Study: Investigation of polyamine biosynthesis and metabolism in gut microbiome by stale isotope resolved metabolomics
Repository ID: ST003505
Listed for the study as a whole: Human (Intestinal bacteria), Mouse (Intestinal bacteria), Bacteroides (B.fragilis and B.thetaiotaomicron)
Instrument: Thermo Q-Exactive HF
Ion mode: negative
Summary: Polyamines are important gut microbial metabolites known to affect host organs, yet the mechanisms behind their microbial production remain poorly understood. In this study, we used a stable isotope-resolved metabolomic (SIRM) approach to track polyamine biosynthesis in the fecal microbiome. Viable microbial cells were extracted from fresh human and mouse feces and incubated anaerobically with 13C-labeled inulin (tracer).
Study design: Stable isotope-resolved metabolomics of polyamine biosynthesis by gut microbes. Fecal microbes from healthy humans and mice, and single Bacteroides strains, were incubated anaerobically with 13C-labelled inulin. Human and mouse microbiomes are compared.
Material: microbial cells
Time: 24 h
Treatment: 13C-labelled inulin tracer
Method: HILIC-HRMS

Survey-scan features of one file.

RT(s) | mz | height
261 | 89.0221 | 1.6e7
263 | 89.0222 | 9.4e6
263 | 59.0118 | 2.8e6
263 | 134.0447 | 2.8e6
263 | 159.0750 | 2.1e6
263 | 260.1227 | 1.5e6
263 | 165.0383 | 1.3e6
263 | 162.0205 | 1.2e6
263 | 171.1364 | 1.1e6
263 | 121.0271 | 8.8e5
263 | 150.0568 | 7.5e5
263 | 290.1121 | 5.0e5
263 | 73.0273 | 4.9e5
263 | 61.9863 | 3.2e6
263 | 65.0124 | 3.1e6
263 | 61.0185 | 4.0e6
266 | 134.0447 | 1.9e6
266 | 101.0584 | 1.7e6
266 | 68.9936 | 1.4e6
266 | 60.0151 | 5.3e5
267 | 61.0185 | 6.0e6
267 | 89.0221 | 5.8e6
268 | 134.0447 | 2.7e6
268 | 101.0584 | 1.6e6
268 | 65.0124 | 3.0e6
268 | 61.0185 | 8.6e6
269 | 61.9863 | 3.6e6
269 | 59.0118 | 5.6e6
269 | 101.0584 | 1.7e6
269 | 91.0197 | 1.4e6
269 | 68.9935 | 1.3e6
269 | 60.0152 | 8.4e5
270 | 134.0448 | 3.3e6
270 | 61.0185 | 6.7e6
271 | 91.0198 | 9.8e5
272 | 129.0362 | 1.1e6
273 | 119.0325 | 1.3e6
273 | 59.0118 | 8.8e6
273 | 65.0124 | 3.5e6
273 | 115.0740 | 1.8e6
273 | 68.9936 | 1.6e6
273 | 121.0271 | 9.5e5
273 | 143.1052 | 7.6e5
273 | 156.9609 | 5.8e5
273 | 135.0481 | 5.6e5
273 | 157.1209 | 5.5e5
275 | 151.0375 | 3.4e6
275 | 119.0325 | 1.8e6
275 | 121.0271 | 1.1e6
275 | 148.0501 | 8.0e5
275 | 150.0568 | 7.9e5
275 | 308.1225 | 7.2e5
275 | 147.0426 | 5.7e5
275 | 61.0185 | 1.8e7
275 | 59.0118 | 1.1e7
275 | 65.0124 | 4.3e6
275 | 101.0584 | 2.5e6
275 | 227.0123 | 2.0e6
275 | 91.0197 | 1.8e6
275 | 68.9936 | 1.8e6
275 | 60.0152 | 1.8e6
275 | 229.0190 | 1.1e6
275 | 94.9783 | 8.2e5
276 | 61.9863 | 1.4e7
277 | 128.0277 | 4.8e5
277 | 189.0855 | 1.7e6
277 | 215.9769 | 1.6e6
278 | 65.0124 | 3.2e6
278 | 165.0725 | 2.9e6
278 | 192.0639 | 5.0e5
278 | 61.0185 | 9.3e6
278 | 61.9863 | 1.6e7
279 | 130.0395 | 5.8e5
279 | 60.9911 | 2.2e7
280 | 61.9863 | 1.8e7
280 | 129.0362 | 4.1e6
280 | 91.0197 | 1.7e6
280 | 92.9990 | 6.7e5
280 | 111.0176 | 5.6e5
281 | 130.0121 | 1.3e6
281 | 68.9936 | 1.3e6
281 | 150.0568 | 6.6e5
281 | 128.0716 | 4.8e5
282 | 61.9863 | 1.4e7
282 | 65.0124 | 2.7e6
282 | 128.0281 | 4.7e5
284 | 202.0695 | 2.6e6
284 | 113.0243 | 2.0e6
284 | 157.0140 | 1.9e6
284 | 199.0698 | 1.1e6
284 | 150.0568 | 7.1e5
285 | 61.9863 | 2.3e7
285 | 158.0173 | 4.2e6
285 | 155.0073 | 3.0e6
285 | 101.0584 | 2.6e6
285 | 91.0197 | 2.0e6
285 | 68.9936 | 2.0e6
285 | 151.0375 | 1.5e6
285 | 116.0693 | 1.0e6
285 | 148.0500 | 8.1e5
285 | 166.9845 | 4.5e5
286 | 61.9863 | 1.5e7
287 | 65.0124 | 4.4e6
287 | 101.0584 | 2.5e6
287 | 68.9935 | 2.0e6
287 | 61.9862 | 1.7e7
287 | 212.9966 | 1.5e6
287 | 119.0325 | 1.2e6
288 | 158.0173 | 3.6e6
288 | 59.0118 | 1.6e6
288 | 151.0375 | 6.9e5
290 | 146.0434 | 7.1e6
290 | 91.0197 | 2.5e6
290 | 155.0073 | 2.5e6
290 | 101.0584 | 2.4e6
290 | 68.9936 | 1.9e6
290 | 113.0243 | 1.7e6
290 | 165.0724 | 1.3e6
290 | 185.0542 | 8.8e5
290 | 62.9952 | 6.8e5
290 | 121.0270 | 6.8e5
290 | 453.1952 | 9.0e5
290 | 61.9863 | 1.3e7
291 | 59.0118 | 1.5e6
291 | 113.0243 | 1.3e6
291 | 150.0567 | 7.4e5
291 | 219.0961 | 1.2e6
292 | 111.0176 | 2.1e6
292 | 144.0277 | 5.2e5
292 | 101.0584 | 2.1e6
292 | 68.9936 | 1.8e6
292 | 226.0933 | 1.4e6
292 | 150.0568 | 7.8e5
294 | 129.0363 | 7.6e5
294 | 150.0568 | 7.9e5
295 | 243.0597 | 1.9e6
295 | 129.0362 | 8.5e5
295 | 68.9936 | 1.5e6
295 | 61.9863 | 4.8e6
296 | 65.0124 | 4.1e6
296 | 61.9863 | 5.7e6
296 | 91.0197 | 3.1e6
296 | 68.9936 | 2.3e6
296 | 111.0176 | 2.2e6
296 | 116.0693 | 1.2e6
296 | 59.0118 | 1.1e6
296 | 87.0428 | 1.0e6
297 | 165.0383 | 1.4e6
297 | 150.0568 | 9.0e5
297 | 306.0552 | 6.7e5
299 | 91.0197 | 2.3e6
300 | 101.0584 | 2.6e6
300 | 68.9936 | 2.2e6
300 | 75.0065 | 1.7e6
300 | 59.0118 | 1.3e6
300 | 93.0322 | 6.8e5
300 | 143.1052 | 5.7e5
300 | 194.0020 | 5.6e5
300 | 89.0221 | 5.6e5
300 | 85.0020 | 5.4e5
300 | 104.0230 | 5.0e5
300 | 188.0295 | 3.0e6
300 | 185.0194 | 1.5e6
300 | 256.0914 | 1.1e6
300 | 175.9997 | 5.2e5
301 | 357.2476 | 7.1e5
302 | 68.9936 | 2.2e6
302 | 62.9952 | 7.0e5
304 | 75.0066 | 1.1e6
305 | 91.0197 | 2.4e6
305 | 101.0584 | 2.0e6
305 | 75.0065 | 1.6e6
305 | 116.0693 | 9.3e5
305 | 305.6380 | 7.5e5
306 | 135.0287 | 6.0e6
306 | 128.0329 | 2.8e6
307 | 62.9952 | 5.1e5
307 | 130.0796 | 4.7e5
308 | 215.0648 | 2.9e6
308 | 91.0197 | 2.1e6
308 | 130.0799 | 7.2e5
308 | 121.0271 | 6.6e5
309 | 128.0329 | 2.8e6
309 | 237.0854 | 7.3e5
309 | 143.1052 | 6.6e5
309 | 75.0066 | 1.0e6
311 | 65.0124 | 4.1e6
311 | 61.9863 | 2.7e6
311 | 68.9936 | 1.8e6
311 | 75.0065 | 1.6e6
311 | 116.0693 | 1.1e6
311 | 130.0799 | 8.6e5
311 | 130.0458 | 8.5e5
311 | 130.1237 | 8.1e5
311 | 131.0882 | 1.1e7
312 | 219.0749 | 5.2e5
312 | 101.0584 | 1.8e6
313 | 61.9862 | 3.0e6
313 | 65.0124 | 4.1e6
313 | 91.0197 | 2.7e6
313 | 68.9936 | 2.3e6
313 | 115.0740 | 1.5e6
313 | 157.0229 | 1.3e6
313 | 148.0500 | 1.2e6
313 | 59.0118 | 1.1e6
313 | 93.0322 | 6.3e5
313 | 131.0882 | 9.2e6
314 | 128.0329 | 2.2e6
315 | 65.0124 | 2.7e6
315 | 91.0197 | 1.8e6
316 | 130.1248 | 8.4e5
316 | 158.0797 | 4.0e6
316 | 160.0330 | 1.9e6
316 | 130.0807 | 9.3e5
316 | 159.0296 | 7.4e5
316 | 188.0538 | 5.2e5
316 | 131.0819 | 4.6e5
317 | 65.0124 | 3.0e6
317 | 61.9863 | 2.3e6
317 | 91.0197 | 2.1e6
317 | 101.0584 | 2.0e6
317 | 68.9936 | 1.5e6
317 | 115.0740 | 1.2e6
317 | 75.0065 | 1.1e6
317 | 116.0693 | 9.0e5
317 | 59.0118 | 8.8e5
318 | 145.0593 | 7.6e5
318 | 128.0329 | 2.1e6
319 | 148.0413 | 1.0e6
319 | 61.9863 | 1.6e6
319 | 131.0882 | 3.9e6
321 | 229.0804 | 8.0e5
321 | 115.0740 | 1.3e6
321 | 59.0118 | 7.8e5
322 | 91.0197 | 1.8e6
322 | 101.0584 | 1.7e6
324 | 91.0197 | 1.3e6
324 | 116.0693 | 7.9e5
324 | 128.0329 | 2.2e6
325 | 148.0412 | 7.6e6
326 | 131.0882 | 3.0e6
326 | 128.0329 | 2.1e6
326 | 115.0740 | 1.2e6
328 | 61.9862 | 2.2e6
328 | 91.0197 | 2.1e6
328 | 101.0584 | 2.0e6
328 | 167.9944 | 1.7e6
328 | 68.9936 | 1.6e6
328 | 165.0383 | 1.0e6
328 | 145.0594 | 1.0e6
328 | 116.0693 | 9.4e5
328 | 59.0118 | 8.6e5
328 | 75.0065 | 5.3e5
328 | 148.0412 | 2.0e7
328 | 176.0449 | 2.0e6
328 | 128.0329 | 1.7e6
328 | 150.0567 | 1.5e6
328 | 259.1274 | 1.5e6
328 | 158.0797 | 1.3e6
328 | 149.0447 | 1.3e6
328 | 174.0382 | 1.1e6
328 | 175.0698 | 1.1e6
328 | 177.0482 | 9.8e5
328 | 256.1641 | 8.0e5
328 | 190.0605 | 7.6e5
328 | 192.0310 | 6.7e5
328 | 116.0329 | 5.9e5
328 | 178.0516 | 5.4e5
330 | 131.0882 | 3.4e6
330 | 61.9863 | 2.0e6
330 | 167.9944 | 1.7e6
330 | 150.0370 | 1.1e6
330 | 116.0693 | 9.1e5
330 | 121.0271 | 5.9e5
332 | 91.0197 | 1.8e6
332 | 62.9952 | 5.5e5
333 | 131.0884 | 2.5e6
334 | 148.0412 | 1.6e7
334 | 61.9863 | 2.3e6
334 | 101.0584 | 2.0e6
334 | 68.9936 | 1.6e6
334 | 115.0740 | 1.4e6
334 | 87.0428 | 7.0e5
334 | 143.1052 | 5.0e5
334 | 128.0329 | 1.8e6
334 | 205.0804 | 8.2e5
334 | 216.0964 | 7.1e5
335 | 91.0197 | 1.7e6
335 | 128.0328 | 1.8e6
335 | 101.0584 | 1.8e6
336 | 65.0124 | 3.2e6
338 | 91.0197 | 2.2e6
339 | 68.9936 | 1.5e6
339 | 145.0594 | 6.9e5
341 | 65.0124 | 3.2e6
341 | 61.9863 | 2.2e6
341 | 101.0584 | 2.1e6
341 | 68.9936 | 1.9e6
341 | 116.0693 | 1.5e6
341 | 115.0740 | 1.4e6
341 | 150.0567 | 1.4e6
341 | 165.0383 | 1.2e6
341 | 178.0694 | 6.1e5
342 | 148.0413 | 2.6e6
342 | 128.0329 | 1.6e6
342 | 151.0236 | 1.4e6
342 | 116.0693 | 1.1e6
344 | 145.0594 | 5.4e5
345 | 151.0236 | 2.3e6
345 | 115.0740 | 9.5e5
345 | 267.0710 | 6.0e5
347 | 62.9953 | 4.8e5
348 | 150.0568 | 1.4e6
348 | 116.0693 | 1.6e6
349 | 91.0197 | 3.1e6
349 | 68.9936 | 1.8e6
349 | 165.0383 | 1.1e6
349 | 143.1053 | 5.5e5
350 | 146.0434 | 1.4e7
350 | 151.0236 | 6.5e6
350 | 65.0124 | 4.1e6
350 | 61.9863 | 3.0e6
350 | 101.0584 | 2.8e6
350 | 128.0328 | 1.7e6
350 | 176.0449 | 1.6e6
350 | 115.0740 | 1.6e6
350 | 59.0118 | 9.7e5
350 | 87.0428 | 9.5e5
350 | 121.0271 | 6.6e5
350 | 93.0322 | 6.6e5
351 | 101.0584 | 1.1e6
352 | 165.0383 | 1.0e6
352 | 151.0236 | 6.3e6
352 | 115.0740 | 1.1e6
355 | 115.0740 | 1.0e6
356 | 203.0800 | 1.1e7
356 | 101.0584 | 1.7e6
356 | 87.0428 | 5.7e5
356 | 62.9953 | 5.3e5
357 | 65.0124 | 3.1e6
357 | 115.0740 | 1.2e6
357 | 93.0322 | 4.5e5
357 | 130.0849 | 1.8e6
358 | 101.0584 | 1.5e6
358 | 68.9936 | 1.4e6
358 | 175.0698 | 6.1e5
358 | 65.0124 | 2.9e6
359 | 167.9945 | 1.5e6
360 | 115.0740 | 1.4e6
361 | 150.0568 | 1.8e6
361 | 147.0467 | 9.1e5
362 | 128.0329 | 2.2e6
362 | 175.0698 | 5.5e5
362 | 65.0124 | 3.6e6
362 | 61.9863 | 2.2e6
362 | 68.9936 | 1.8e6
362 | 165.0383 | 1.5e6
362 | 61.9944 | 9.4e5
362 | 94.9783 | 6.4e5
362 | 91.0197 | 2.4e6
362 | 101.0584 | 2.1e6
364 | 115.0740 | 1.1e6
366 | 61.9863 | 1.7e6
366 | 68.9936 | 1.3e6
366 | 59.0118 | 8.5e5
367 | 128.0328 | 1.6e6
368 | 65.0124 | 3.1e6
368 | 130.0849 | 8.7e5
368 | 61.9945 | 4.7e5
369 | 101.0584 | 1.6e6
369 | 148.0500 | 1.3e6
370 | 91.0197 | 2.6e6
370 | 62.9952 | 6.9e5
370 | 101.0584 | 2.3e6
370 | 68.9936 | 1.8e6
370 | 115.0740 | 1.4e6
370 | 116.0693 | 5.9e6
370 | 150.0568 | 1.6e6
371 | 91.0198 | 2.8e6
371 | 101.0584 | 2.3e6
371 | 62.9953 | 7.0e5
371 | 121.0271 | 6.0e5
372 | 68.9935 | 9.0e5
373 | 61.9863 | 2.3e6
373 | 115.0740 | 1.2e6
373 | 59.0118 | 8.0e5
373 | 130.0849 | 7.6e5
373 | 93.0323 | 5.5e5
374 | 214.0808 | 4.6e5
376 | 117.0726 | 6.0e5
376 | 277.0838 | 1.8e6
376 | 128.0329 | 1.8e6
376 | 176.0449 | 1.6e6
376 | 150.0568 | 1.6e6
376 | 130.0849 | 1.0e6
376 | 121.0270 | 5.8e5
377 | 61.9863 | 1.6e6
377 | 165.0383 | 1.4e6
377 | 117.0726 | 7.7e5
377 | 132.0278 | 5.6e5
